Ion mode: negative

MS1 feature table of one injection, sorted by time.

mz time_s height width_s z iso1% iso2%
146.937 375 1.8e1 5 - - -
174.872 375 1.0e1 4 - - -
543.327 375 6.1e0 6 - - -
959.256 375 4.1e0 4 - - -
717.106 376 9.1e0 4 - - -
127.865 376 5.1e0 6 - - -
593.178 377 3.3e1 5 - - -
690.081 377 2.5e1 4 - - -
123.903 377 8.4e0 5 - - -
137.012 378 3.0e1 5 - - -
939.362 378 6.1e0 5 - - -
523.355 378 1.2e1 4 - - -
178.983 378 1.1e1 4 - - -
125.874 378 1.0e1 11 - - -
638.107 378 5.5e0 4 - - -
615.276 379 1.3e1 3 - - -
190.929 379 9.1e0 11 - - -
659.270 380 1.6e1 3 - - -
739.385 380 8.5e0 4 - - -
146.944 380 1.4e1 4 - - -
112.987 380 7.1e0 8 - - -
561.129 381 8.1e0 5 - - -
554.116 381 8.1e0 7 - - -
501.301 381 5.1e0 4 - - -
178.978 381 1.1e1 5 - - -
769.200 381 6.1e0 5 - - -
575.132 381 4.9e0 4 - - -
716.050 381 4.1e0 6 - - -
179.106 382 3.3e1 4 - - -
595.117 382 2.5e1 8 - - -
677.137 382 2.3e1 5 - - -
179.108 382 3.2e1 9 - - -
173.872 382 1.6e1 8 - - -
162.981 382 1.0e1 4 - - -
146.940 383 1.3e1 3 - - -
757.050 383 1.1e1 6 - - -
145.929 383 1.2e1 6 - - -
173.878 383 1.2e1 4 - - -
147.896 383 5.1e0 7 - - -
476.103 384 2.7e1 6 - - -
